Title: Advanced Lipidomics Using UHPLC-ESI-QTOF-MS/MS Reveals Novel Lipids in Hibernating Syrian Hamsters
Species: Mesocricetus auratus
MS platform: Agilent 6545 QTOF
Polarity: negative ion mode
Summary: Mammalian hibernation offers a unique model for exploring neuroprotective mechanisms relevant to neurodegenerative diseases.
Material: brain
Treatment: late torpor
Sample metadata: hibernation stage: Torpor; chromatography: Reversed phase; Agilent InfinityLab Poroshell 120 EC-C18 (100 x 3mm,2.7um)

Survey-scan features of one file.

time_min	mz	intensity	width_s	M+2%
10.70	996.552	1.1e3	11	-
10.70	531.313	7.6e2	13	-
10.71	675.518	7.2e2	14	-
10.71	622.270	7.1e2	12	-
10.73	832.606	2.9e3	15	-
10.73	1078.553	7.7e2	10	-
10.73	753.553	6.7e2	13	-
10.73	833.549	2.4e3	11	-
10.73	778.595	1.7e3	12	-
10.73	789.548	7.0e2	17	-
10.73	120.923	6.8e2	85	-
10.74	914.549	2.0e3	11	29
10.75	891.595	1.1e3	12	-
10.76	832.546	4.6e3	11	-
10.77	752.550	2.7e3	12	-
10.77	158.938	1.1e3	67	-
10.78	347.010	2.9e3	63	-
10.78	265.007	9.4e2	27	-
10.78	674.512	1.2e3	12	-
10.79	206.936	6.9e2	56	-
10.81	188.962	6.6e2	7	-
10.84	815.588	4.4e3	14	16
10.85	101.966	2.1e3	100	-
10.85	499.450	1.5e3	11	-
10.85	1103.558	8.9e2	12	-
10.85	791.543	8.0e2	14	-
10.85	353.213	7.3e2	6	-
10.85	878.527	6.9e2	11	-
10.86	818.565	1.2e3	14	-
10.86	859.537	1.1e3	8	-
10.86	628.320	1.0e3	10	-
10.86	710.322	9.4e2	11	-
10.86	568.298	8.9e2	12	-
10.86	792.325	7.5e2	13	-
10.86	1184.554	7.1e2	10	-
10.87	1020.552	2.5e3	12	-
10.87	882.541	1.7e3	11	-
10.87	650.302	1.3e3	11	-
10.87	732.304	1.1e3	12	-
10.87	896.537	8.7e2	13	-
10.88	832.502	9.2e2	9	-
10.88	814.306	6.7e2	13	-
10.88	954.537	6.6e2	12	-
10.88	1102.555	1.5e3	11	-
10.88	964.544	7.5e2	12	-
10.88	920.503	7.5e2	11	-
10.89	167.975	1.4e3	76	-
10.89	919.636	1.2e3	11	-
10.89	872.523	6.6e2	7	-
10.90	1046.545	7.0e2	12	-
10.93	975.623	7.0e2	13	-
10.93	870.623	6.8e2	16	-
10.93	113.023	6.8e2	8	-
10.93	918.633	2.1e3	11	-
10.93	102.965	1.4e3	75	-
10.93	895.624	1.2e3	10	-
10.95	974.621	1.2e3	11	-
10.96	894.622	3.4e3	11	-
10.96	804.555	7.9e2	13	-
10.98	516.301	6.7e2	28	-
11.00	1191.279	7.4e2	10	-
11.00	518.297	7.1e2	27	-
11.01	239.063	2.3e3	16	-
11.01	1104.570	8.5e2	14	-
11.02	165.040	8.9e2	8	-
11.02	224.028	8.1e2	11	-
11.02	339.247	6.7e2	19	-
11.03	675.475	6.8e2	10	-
11.03	778.566	4.1e3	12	-
11.03	1190.278	7.4e2	10	-
11.04	223.025	3.1e3	14	-
11.04	805.615	2.5e3	14	-
11.04	941.567	1.6e3	12	-
11.04	313.077	1.1e3	9	-
11.05	1028.539	7.8e2	10	-
11.06	1022.567	1.4e3	14	28
11.06	968.616	8.2e2	12	-
11.07	864.534	2.6e3	9	-
11.07	119.923	2.1e3	93	-
11.07	946.537	1.4e3	9	-
11.07	884.557	8.8e2	12	-
11.07	472.278	7.1e2	29	-
11.08	860.564	1.2e3	10	-
11.08	906.633	1.2e3	16	29
11.08	800.558	1.1e3	11	-
11.08	942.005	9.0e2	72	-
11.08	808.526	8.4e2	7	-
11.08	730.538	8.2e2	10	-
11.08	861.542	6.7e2	11	-
11.08	940.564	2.8e3	14	-
11.09	997.012	1.5e3	250	-
11.10	381.245	6.7e2	16	-
11.11	865.538	1.3e3	11	-
11.11	947.540	7.9e2	8	-
11.12	972.640	1.3e3	9	-
11.13	754.566	7.1e2	6	-
11.13	841.601	1.0e3	10	-
11.14	519.279	1.7e3	12	-
11.14	471.280	1.6e3	21	-
11.14	102.931	1.0e3	16	-
